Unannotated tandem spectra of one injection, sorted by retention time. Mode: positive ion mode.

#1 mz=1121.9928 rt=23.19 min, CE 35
526.2471	32
543.1586	47
554.1663	35
566.2422	38
666.3182	65
767.0470	49
778.2100	121
779.1408	51
878.2032	210
879.2140	38
890.1605	264
970.2410	30
990.1980	999
991.0876	79
1091.4961	39

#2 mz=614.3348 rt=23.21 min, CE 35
405.0308	195
431.3847	999
461.3198	276
508.0973	106
569.0020	414
573.2379	476
587.3427	276
591.1922	114
595.6866	414
596.8581	469

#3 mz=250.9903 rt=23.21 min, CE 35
92.9236	37
117.0541	120
136.1611	118
151.0217	31
180.0991	62
181.0455	42
206.9140	48
208.9604	387
210.0393	255
222.9231	85
226.9205	113
227.8130	115
232.9365	999
233.9693	51
234.9468	125

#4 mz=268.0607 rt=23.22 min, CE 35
212.0445	999
226.9565	140
250.1106	163
252.1752	64

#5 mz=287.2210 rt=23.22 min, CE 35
125.0997	72
125.8319	67
161.1514	74
163.0639	114
185.2180	63
199.0958	70
211.2062	94
223.0646	142
224.9612	332
240.9207	48
245.8967	412
248.8600	92
256.8026	50
269.1631	999
270.2490	154
271.1072	195
273.0377	58
277.9170	98

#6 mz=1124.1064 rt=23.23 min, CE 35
779.0764	135
860.1738	197
880.3040	151
892.0814	353
990.3341	664
991.3760	193
1008.4834	999

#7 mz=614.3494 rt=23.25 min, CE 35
253.2434	189
356.4288	234
457.0165	156
458.6777	557
529.1385	482
564.9547	310
571.6683	256
572.8784	999
578.9131	563
586.3906	90
594.0363	234
595.9914	900
596.8098	190
599.0341	144
606.7068	199

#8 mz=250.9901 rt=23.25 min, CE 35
114.9632	53
117.0588	128
135.9761	130
137.1383	30
138.9273	32
179.9751	179
181.0015	39
209.0107	482
209.9620	290
223.1466	96
227.1595	34
227.8069	157
233.0259	999
235.0169	176

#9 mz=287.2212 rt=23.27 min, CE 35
124.9639	237
159.1139	89
163.1952	103
164.9260	113
185.1833	76
187.1871	94
211.1423	74
223.0863	174
224.9244	697
227.0920	184
231.2195	188
242.1161	94
243.2161	96
254.9566	75
259.0453	77
268.7420	999
271.0327	318
272.9651	103

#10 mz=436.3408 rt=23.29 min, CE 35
278.9999	50
391.0085	999
394.8562	39
419.0411	34

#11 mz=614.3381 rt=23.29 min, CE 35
342.0322	428
487.9466	644
557.9257	667
571.4467	215
572.9232	999
584.0614	294
586.5728	859
588.2986	528
590.4630	841
595.9805	395
596.9832	156

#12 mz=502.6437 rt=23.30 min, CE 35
191.0440	109
373.9940	249
396.4085	517
415.0096	88
428.4669	223
434.0754	609
439.3456	554
457.1888	68
457.9214	169
459.7336	111
476.7768	54
483.5121	233
484.8243	999

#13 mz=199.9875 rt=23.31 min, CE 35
158.9447	999
181.9270	70

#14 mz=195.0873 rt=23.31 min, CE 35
88.9750	107
133.0669	101
138.0399	999
151.1086	62
176.9039	573

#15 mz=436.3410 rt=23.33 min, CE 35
149.1368	43
391.0011	999
417.9245	66

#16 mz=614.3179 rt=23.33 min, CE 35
478.0985	389
486.2606	189
540.8301	427
551.0073	668
569.6871	295
573.6203	840
577.9771	195
588.7772	999
591.2286	435
595.9792	312
597.0026	969
598.9512	228
607.7019	308

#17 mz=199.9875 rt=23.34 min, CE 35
158.9529	999
182.0280	31

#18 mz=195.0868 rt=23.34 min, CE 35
89.1061	91
110.0710	34
133.0126	87
138.1152	999
151.0289	57
176.9077	588

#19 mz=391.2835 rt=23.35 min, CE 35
149.0628	999
149.9984	597
166.9457	161
167.8255	49
227.1905	45
259.9817	45
262.0962	119
278.9100	107
280.0989	132
314.2079	53
320.8699	49
346.1530	234
347.1771	84
350.9169	464
364.7690	192
369.8667	92
373.9805	215
375.0552	192

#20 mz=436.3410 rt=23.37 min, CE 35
149.0482	57
260.8870	31
278.8897	37
390.9795	999
417.8536	114
418.8479	41

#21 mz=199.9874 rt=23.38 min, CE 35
158.8730	999
182.0643	41

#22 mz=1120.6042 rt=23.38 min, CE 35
790.3632	969
890.0692	484
947.7166	805
990.1840	371
1039.5770	999

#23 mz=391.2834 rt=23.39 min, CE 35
149.0060	999
150.1327	191
167.0303	208
260.7676	96
262.8737	34
279.0385	70
279.9836	158
332.9607	39
346.0889	101
347.0453	79
347.8539	94
348.6840	60
350.9893	149
371.3063	60
374.0013	175
376.7812	60
378.1534	119

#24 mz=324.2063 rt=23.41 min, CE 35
212.0545	31
268.1879	999

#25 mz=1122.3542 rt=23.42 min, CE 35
654.9708	69
666.1862	80
666.9883	35
699.0771	35
758.1320	52
778.2758	357
878.2587	207
879.0988	66
890.1407	215
891.0640	101
969.8346	39
990.0750	999
991.1781	159

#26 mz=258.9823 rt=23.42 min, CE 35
185.0634	33
215.0436	31
217.9224	999
231.0475	49
241.1209	95

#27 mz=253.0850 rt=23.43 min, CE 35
99.0641	59
123.0523	63
133.0050	105
148.9555	66
150.9713	428
152.0077	114
175.0431	259
176.8144	258
191.2043	79
195.0630	103
197.0090	375
207.0449	180
211.1973	114
212.0130	334
218.1413	86
225.0555	464
235.0005	999
235.9197	71

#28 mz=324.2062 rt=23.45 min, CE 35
212.1535	36
268.1746	999

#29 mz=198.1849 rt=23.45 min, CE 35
68.9925	499
71.9677	189
78.9954	237
81.0672	519
83.0309	999
86.0281	211
93.0510	380
95.0328	546
97.0024	969
99.9917	414
106.9742	612
111.1398	345
113.9617	443
121.0757	631
124.9760	219
128.0929	294
156.9048	410
180.0997	387

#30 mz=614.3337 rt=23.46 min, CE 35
473.4312	182
533.5967	252
567.7742	507
569.8041	684
571.2463	256
571.9306	426
573.0322	363
575.5244	335
577.8158	487
590.9753	112
595.3270	392
596.9850	684
597.6484	999
606.4933	71

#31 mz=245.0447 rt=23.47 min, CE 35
133.0225	83
137.1382	68
156.9073	96
161.8791	38
172.1409	59
183.0553	130
191.0694	64
198.8682	100
199.9787	35
200.9359	37
202.8649	145
203.9687	213
212.9691	147
217.1751	241
226.2464	124
227.0310	999
228.0681	68
232.8406	41

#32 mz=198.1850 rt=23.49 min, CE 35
69.0425	576
72.0731	220
78.9136	245
81.0226	553
82.9770	915
86.0585	206
92.9651	379
95.0652	426
96.9978	999
100.0182	317
107.0506	649
111.0918	353
114.0277	233
120.9567	502
125.0112	301
128.1633	278
156.8995	420
180.0630	299

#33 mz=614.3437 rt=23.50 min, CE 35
232.8895	201
520.0350	731
521.1930	389
526.9815	884
551.6931	127
555.0009	258
566.0053	365
567.7470	215
568.6327	999
570.7547	823
572.8737	201
578.9441	542
585.1440	251
595.8465	252
596.8812	609
597.5255	542
605.3217	311

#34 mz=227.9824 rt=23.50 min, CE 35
186.9780	999
210.1627	110

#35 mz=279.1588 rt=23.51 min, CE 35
149.0866	487
167.0374	240
201.0450	46
204.2354	125
204.9296	999
215.1709	30
233.1063	31
237.9537	742
243.1448	43
251.7441	34
260.9244	177

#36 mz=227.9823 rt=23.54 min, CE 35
186.9667	999
210.1000	65

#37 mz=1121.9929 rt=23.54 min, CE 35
555.1239	32
574.0093	35
626.3015	48
666.0849	89
746.0449	45
758.0735	33
765.9424	57
778.1767	186
790.1423	43
791.1703	35
870.1226	54
878.2250	198
879.1534	39
890.1077	317
891.1073	36
990.1218	999
991.1813	179
1104.6154	36

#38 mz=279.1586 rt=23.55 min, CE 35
148.9875	348
166.8875	323
201.0971	44
204.8160	845
223.1461	46
233.1059	32
237.8366	999
251.9961	46
260.9791	341
263.8670	42

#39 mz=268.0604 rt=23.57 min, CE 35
212.1256	999
227.0910	142
250.1260	146
252.1884	114

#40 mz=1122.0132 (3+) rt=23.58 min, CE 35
655.0651	51
666.1004	33
758.1909	113
778.3005	130
779.2662	62
790.1005	50
858.2721	60
878.2339	305
879.2983	170
890.1455	534
891.1201	62
990.1292	999
991.2355	94

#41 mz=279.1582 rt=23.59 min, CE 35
149.0543	504
151.1059	53
166.9295	519
201.0503	121
207.0396	35
221.0005	53
233.1039	72
236.1711	37
238.0307	999
251.1455	63
252.0077	42
255.1388	37
255.7908	104
259.9832	43
260.9876	390
262.0515	62
263.1121	48
263.8910	36

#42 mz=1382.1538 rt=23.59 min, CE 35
1271.8107	999

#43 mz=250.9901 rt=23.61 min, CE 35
95.1249	40
116.9228	194
136.0575	138
173.9519	59
174.9864	345
179.9495	67
193.1743	69
195.2253	55
205.1445	67
207.0808	51
208.9589	467
210.0148	532
226.9609	98
227.9469	171
233.0194	999
234.0824	109
234.8857	206
236.0131	58

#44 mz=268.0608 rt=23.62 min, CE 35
211.0280	38
212.1442	999
223.9807	30
226.8904	199
244.8249	41
249.9768	155
268.0605	33

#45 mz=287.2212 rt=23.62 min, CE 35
119.0584	53
125.0136	160
148.9715	47
174.8645	68
183.0673	63
186.9622	105
198.9917	76
222.0421	59
223.0640	177
224.8260	528
245.9878	436
254.9872	103
259.1113	167
263.9037	68
268.9223	999
269.8157	157
270.9636	398
272.0914	119

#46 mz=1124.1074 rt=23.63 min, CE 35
626.0172	71
666.2092	175
791.4008	171
866.2866	176
878.2888	369
890.2595	857
991.3634	999
993.2588	369
1009.2502	345
1027.6666	88
1105.4670	116
1115.5869	387

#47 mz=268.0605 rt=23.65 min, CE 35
184.0328	51
196.0127	30
212.1484	999
223.1386	30
227.0157	188
250.0368	245
252.2889	65
253.2116	32

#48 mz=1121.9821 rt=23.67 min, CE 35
431.2663	33
433.9924	90
566.0729	43
666.2241	56
678.1963	32
766.3943	107
770.0476	33
777.9008	130
790.3675	36
858.2689	80
878.1818	247
879.0175	136
890.1477	563
891.5304	51
970.2045	46
990.1050	999
991.2681	184
996.0648	30

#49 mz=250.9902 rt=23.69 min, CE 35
115.0243	45
116.9230	105
136.0399	49
137.0841	54
174.9809	345
180.1383	84
191.0070	36
192.8461	103
205.0204	44
208.9496	350
209.9711	566
223.0623	66
226.8797	101
227.9745	76
233.0298	999
234.2509	80
235.0746	204
235.9933	81

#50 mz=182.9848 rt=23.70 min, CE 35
141.9283	999

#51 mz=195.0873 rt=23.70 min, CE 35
89.0117	84
133.1107	72
137.9816	999
151.1522	75
176.8901	470

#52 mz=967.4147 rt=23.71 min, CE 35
905.1099	642
938.3250	902
949.0978	999

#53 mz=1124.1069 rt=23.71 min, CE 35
679.3159	289
779.0402	177
880.3920	156
990.8330	634
991.5786	447
992.2870	156
1105.4026	181
1122.4512	999

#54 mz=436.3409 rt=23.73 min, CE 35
390.9485	999
399.9188	37
413.1252	42
417.8259	63
418.8709	32

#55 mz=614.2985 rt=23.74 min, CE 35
265.2194	481
411.0792	388
473.2297	290
516.8276	432
519.8629	145
524.9801	127
568.0445	440
570.2762	260
572.8203	174
578.0277	999
579.3198	264
594.5970	215
595.7926	589
596.8123	702
599.1542	94
604.3681	376
606.1714	577

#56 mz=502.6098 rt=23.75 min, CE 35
310.1749	47
330.0496	98
389.0871	65
396.3871	56
438.5151	146
448.7635	52
456.2942	145
457.7625	186
461.7349	58
473.0002	113
478.3167	97
484.0400	999
485.1356	408
490.2088	211

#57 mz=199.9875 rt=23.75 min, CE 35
158.8804	999
181.8396	73

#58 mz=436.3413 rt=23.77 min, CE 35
148.9968	76
390.3098	127
391.0268	999
394.8072	79
417.9593	56

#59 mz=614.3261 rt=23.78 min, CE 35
177.1531	528
382.0763	944
403.7274	337
486.1924	406
500.9595	142
552.2715	719
567.5529	999
569.2533	526
571.9541	194
577.7510	404
590.5301	318
597.4529	631

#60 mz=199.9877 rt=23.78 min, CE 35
158.9230	999
182.1130	46

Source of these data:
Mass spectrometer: LTQ-FT (Thermo Fisher Scientific)
This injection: a blank or control run
Title: LC-MS analysis of parsley
